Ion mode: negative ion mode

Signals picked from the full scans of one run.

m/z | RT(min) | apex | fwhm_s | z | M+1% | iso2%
134.899 | 11.46 | 1.1e1 | 6 | - | - | -
148.903 | 11.51 | 1.0e1 | 7 | - | - | -
158.938 | 11.51 | 3.6e0 | 9 | - | - | -
449.275 | 11.55 | 7.1e0 | 5 | - | - | -
339.198 | 11.55 | 6.1e0 | 15 | - | - | -
297.149 | 11.55 | 5.5e0 | 5 | - | - | -
154.941 | 11.55 | 5.1e0 | 8 | - | - | -
800.534 | 11.58 | 1.0e1 | 13 | - | - | -
123.907 | 11.60 | 3.0e0 | 8 | - | - | -
202.898 | 11.61 | 1.1e1 | 8 | - | - | -
220.835 | 11.66 | 6.1e0 | 10 | - | - | -
368.980 | 11.68 | 5.1e0 | 20 | - | - | -
174.862 | 11.70 | 1.6e1 | 21 | - | - | -
140.901 | 11.70 | 1.2e1 | 18 | - | - | -
146.936 | 11.72 | 1.1e1 | 7 | - | - | -
340.871 | 11.72 | 7.1e0 | 6 | - | - | -
112.986 | 11.73 | 1.0e1 | 14 | - | - | -
178.847 | 11.75 | 1.4e1 | 20 | - | - | -
143.900 | 11.75 | 1.3e1 | 13 | - | - | -
297.151 | 11.78 | 8.7e0 | 7 | - | - | -
486.268 | 11.82 | 4.1e0 | 6 | - | - | -
158.891 | 11.83 | 1.4e1 | 14 | - | - | -
178.850 | 11.83 | 1.2e1 | 10 | - | - | -
176.852 | 11.83 | 1.0e1 | 6 | - | - | -
311.166 | 11.83 | 3.0e0 | 6 | - | - | -
485.286 | 11.85 | 1.4e1 | 9 | - | - | -
134.899 | 11.87 | 8.8e0 | 18 | - | - | -
201.893 | 11.87 | 8.1e0 | 10 | - | - | -
117.928 | 11.89 | 1.8e1 | 62 | - | - | -
169.880 | 11.89 | 8.1e0 | 6 | - | - | -
156.893 | 11.90 | 1.8e1 | 11 | - | - | -
137.008 | 11.90 | 7.1e0 | 9 | - | - | -
136.893 | 11.92 | 1.0e1 | 10 | - | - | -
270.860 | 11.92 | 9.1e0 | 7 | - | - | -
190.889 | 11.92 | 7.8e0 | 19 | - | - | -
183.014 | 11.97 | 5.1e0 | 8 | - | - | -
146.938 | 12.00 | 1.1e1 | 8 | - | - | -
174.864 | 12.04 | 1.6e1 | 9 | - | - | -
134.895 | 12.06 | 1.1e1 | 9 | - | - | -
140.904 | 12.07 | 9.1e0 | 9 | - | - | -
342.854 | 12.07 | 7.1e0 | 8 | - | - | -
148.900 | 12.09 | 1.2e1 | 18 | - | - | -
199.850 | 12.09 | 6.1e0 | 12 | - | - | -
154.945 | 12.09 | 5.1e0 | 16 | - | - | -
540.332 | 12.11 | 1.8e1 | 6 | - | - | -
118.927 | 12.12 | 1.1e1 | 7 | - | - | -
102.965 | 12.12 | 5.1e0 | 7 | - | - | -
156.899 | 12.14 | 1.6e1 | 11 | - | - | -
143.901 | 12.14 | 1.1e1 | 9 | - | - | -
201.889 | 12.14 | 9.1e0 | 17 | - | - | -
144.924 | 12.16 | 1.3e1 | 10 | - | - | -
101.965 | 12.17 | 6.1e0 | 12 | - | - | -
297.154 | 12.17 | 6.1e0 | 7 | - | - | -
340.860 | 12.23 | 8.1e0 | 7 | - | - | -
302.797 | 12.23 | 4.1e0 | 8 | - | - | -
262.829 | 12.24 | 6.1e0 | 8 | - | - | -
129.936 | 12.24 | 5.1e0 | 4 | - | - | -
265.153 | 12.26 | 9.1e0 | 11 | - | - | -
102.934 | 12.28 | 8.1e0 | 21 | - | - | -
174.896 | 12.28 | 8.1e0 | 15 | - | - | -
169.873 | 12.28 | 6.1e0 | 8 | - | - | -
137.008 | 12.31 | 1.0e1 | 12 | - | - | -
178.843 | 12.33 | 1.2e1 | 10 | - | - | -
176.854 | 12.33 | 1.2e1 | 7 | - | - | -
140.901 | 12.33 | 9.6e0 | 20 | - | - | -
163.895 | 12.36 | 4.1e0 | 12 | - | - | -
127.928 | 12.36 | 4.1e0 | 8 | - | - | -
136.894 | 12.38 | 8.1e0 | 14 | - | - | -
311.168 | 12.38 | 7.1e0 | 8 | - | - | -
246.855 | 12.38 | 6.1e0 | 13 | - | - | -
102.966 | 12.38 | 4.1e0 | 6 | - | - | -
118.928 | 12.40 | 1.1e1 | 8 | - | - | -
145.904 | 12.45 | 1.0e1 | 8 | - | - | -
144.888 | 12.46 | 1.6e1 | 13 | - | - | -
158.893 | 12.50 | 1.5e1 | 33 | - | - | -
102.943 | 12.50 | 1.3e1 | 8 | - | - | -
178.847 | 12.51 | 1.4e1 | 9 | - | - | -
146.926 | 12.51 | 6.1e0 | 11 | - | - | -
143.901 | 12.53 | 1.3e1 | 26 | - | - | -
114.935 | 12.53 | 8.1e0 | 12 | - | - | -
148.902 | 12.53 | 7.1e0 | 15 | - | - | -
123.902 | 12.53 | 4.1e0 | 14 | - | - | -
137.011 | 12.57 | 1.3e1 | 12 | - | - | -
101.970 | 12.57 | 6.1e0 | 9 | - | - | -
112.987 | 12.60 | 1.3e1 | 55 | - | - | -
136.892 | 12.62 | 9.6e0 | 7 | - | - | -
419.187 | 12.62 | 9.1e0 | 6 | - | - | -
259.819 | 12.62 | 5.1e0 | 11 | - | - | -
142.886 | 12.63 | 1.1e1 | 10 | - | - | -
145.895 | 12.67 | 4.1e0 | 6 | - | - | -
146.898 | 12.68 | 1.4e1 | 23 | - | - | -
118.925 | 12.70 | 1.1e1 | 17 | - | - | -
101.934 | 12.70 | 6.1e0 | 18 | - | - | -
144.886 | 12.72 | 1.7e1 | 10 | - | - | -
125.931 | 12.72 | 9.1e0 | 10 | - | - | -
176.857 | 12.74 | 1.4e1 | 8 | - | - | -
104.929 | 12.74 | 6.1e0 | 10 | - | - | -
176.846 | 12.75 | 9.4e0 | 10 | - | - | -
129.937 | 12.75 | 4.1e0 | 11 | - | - | -
826.564 | 12.80 | 1.3e1 | 10 | - | - | -
242.867 | 12.80 | 8.1e0 | 10 | - | - | -
198.895 | 12.80 | 7.1e0 | 17 | - | - | -
145.971 | 12.80 | 5.1e0 | 11 | - | - | -
214.831 | 12.80 | 4.1e0 | 5 | - | - | -
261.813 | 12.82 | 3.0e0 | 7 | - | - | -
117.929 | 12.85 | 1.7e1 | 27 | - | - | -
144.922 | 12.87 | 1.4e1 | 7 | - | - | -
202.893 | 12.87 | 9.1e0 | 6 | - | - | -
114.939 | 12.87 | 7.9e0 | 11 | - | - | -
134.892 | 12.89 | 1.7e1 | 10 | - | - | -
161.893 | 12.89 | 1.5e1 | 11 | - | - | -
140.900 | 12.89 | 1.1e1 | 3 | - | - | -
178.848 | 12.91 | 1.2e1 | 4 | - | - | -
169.879 | 12.92 | 5.1e0 | 8 | - | - | -
102.937 | 12.96 | 1.2e1 | 13 | - | - | -
201.896 | 12.96 | 7.3e0 | 12 | - | - | -
164.896 | 12.97 | 1.7e1 | 10 | - | - | -
154.949 | 12.97 | 4.1e0 | 6 | - | - | -
125.928 | 12.99 | 5.1e0 | 8 | - | - | -
169.875 | 13.02 | 8.1e0 | 15 | - | - | -
143.902 | 13.02 | 7.2e0 | 6 | - | - | -
117.926 | 13.04 | 1.4e1 | 10 | - | - | -
826.577 | 13.04 | 1.2e1 | 8 | - | - | -
136.894 | 13.04 | 8.1e0 | 8 | - | - | -
637.126 | 13.06 | 3.0e0 | 8 | - | - | -
158.894 | 13.08 | 1.8e1 | 16 | - | - | -
146.930 | 13.08 | 8.1e0 | 16 | - | - | -
163.895 | 13.08 | 5.1e0 | 12 | - | - | -
486.281 | 13.09 | 1.8e1 | 10 | - | - | -
342.868 | 13.09 | 4.1e0 | 11 | - | - | -
261.815 | 13.09 | 4.1e0 | 6 | - | - | -
174.866 | 13.11 | 1.4e1 | 9 | - | - | -
827.575 | 13.11 | 8.1e0 | 13 | - | - | -
180.848 | 13.11 | 6.1e0 | 10 | - | - | -
113.925 | 13.11 | 5.1e0 | 5 | - | - | -
639.296 | 13.11 | 4.1e0 | 5 | - | - | -
201.893 | 13.14 | 1.1e1 | 11 | - | - | -
125.932 | 13.14 | 6.1e0 | 17 | - | - | -
159.892 | 13.18 | 1.7e1 | 10 | - | - | -
518.960 | 13.18 | 1.4e1 | 22 | - | - | -
801.551 | 13.18 | 1.4e1 | 14 | - | - | -
713.192 | 13.18 | 1.0e1 | 13 | - | - | -
486.293 | 13.19 | 1.0e1 | 10 | - | - | -
118.926 | 13.19 | 8.1e0 | 7 | - | - | -
198.892 | 13.21 | 6.1e0 | 7 | - | - | -
117.931 | 13.23 | 1.6e1 | 18 | - | - | -
146.938 | 13.23 | 7.1e0 | 12 | - | - | -
265.148 | 13.26 | 8.7e0 | 11 | - | - | -
293.176 | 13.26 | 6.1e0 | 5 | - | - | -
134.895 | 13.28 | 1.2e1 | 22 | - | - | -
299.261 | 13.30 | 1.2e1 | 9 | - | - | -
118.922 | 13.30 | 1.0e1 | 7 | - | - | -
143.897 | 13.31 | 7.1e0 | 4 | - | - | -
174.866 | 13.33 | 1.4e1 | 8 | - | - | -
481.266 | 13.33 | 1.3e1 | 9 | - | - | -
137.008 | 13.35 | 8.1e0 | 13 | - | - | -
140.904 | 13.35 | 8.1e0 | 17 | - | - | -
145.974 | 13.35 | 3.0e0 | 8 | - | - | -
140.899 | 13.38 | 1.1e1 | 12 | - | - | -
713.173 | 13.40 | 1.0e1 | 9 | - | - | -
112.986 | 13.42 | 1.6e1 | 37 | - | - | -
156.899 | 13.42 | 1.2e1 | 5 | - | - | -
169.876 | 13.42 | 1.1e1 | 7 | - | - | -
144.892 | 13.43 | 1.4e1 | 7 | - | - | -
117.932 | 13.43 | 1.0e1 | 10 | - | - | -
123.899 | 13.43 | 4.6e0 | 10 | - | - | -
160.892 | 13.47 | 1.7e1 | 12 | - | - | -
136.891 | 13.47 | 1.2e1 | 4 | - | - | -
145.898 | 13.47 | 7.1e0 | 7 | - | - | -
240.869 | 13.47 | 6.1e0 | 11 | - | - | -
156.897 | 13.48 | 1.6e1 | 8 | - | - | -
148.901 | 13.48 | 7.1e0 | 12 | - | - | -
104.932 | 13.50 | 5.1e0 | 16 | - | - | -
134.896 | 13.52 | 1.8e1 | 19 | - | - | -
293.182 | 13.52 | 7.1e0 | 11 | - | - | -
344.865 | 13.52 | 6.1e0 | 11 | - | - | -
669.249 | 13.53 | 1.4e1 | 10 | - | - | -
654.264 | 13.53 | 9.1e0 | 9 | - | - | -
161.893 | 13.55 | 1.8e1 | 13 | - | - | -
137.011 | 13.55 | 1.0e1 | 19 | - | - | -
123.902 | 13.55 | 5.1e0 | 6 | - | - | -
182.862 | 13.55 | 4.1e0 | 9 | - | - | -
143.898 | 13.57 | 9.1e0 | 11 | - | - | -
169.880 | 13.57 | 7.1e0 | 12 | - | - | -
713.197 | 13.59 | 7.6e0 | 8 | - | - | -
198.895 | 13.60 | 7.7e0 | 7 | - | - | -
182.862 | 13.60 | 4.1e0 | 9 | - | - | -
181.891 | 13.62 | 3.0e0 | 8 | - | - | -
136.891 | 13.64 | 6.1e0 | 4 | - | - | -
801.564 | 13.65 | 1.4e1 | 9 | - | - | -
158.896 | 13.65 | 1.3e1 | 7 | - | - | -
125.927 | 13.65 | 7.1e0 | 10 | - | - | -
167.976 | 13.65 | 7.1e0 | 13 | - | - | -
114.934 | 13.67 | 7.1e0 | 8 | - | - | -
299.259 | 13.69 | 7.1e0 | 8 | - | - | -
187.937 | 13.69 | 3.0e0 | 8 | - | - | -
654.276 | 13.70 | 1.0e1 | 9 | - | - | -
311.176 | 13.72 | 1.5e1 | 14 | - | - | -
670.266 | 13.72 | 1.3e1 | 11 | - | - | -
125.930 | 13.72 | 9.1e0 | 12 | - | - | -
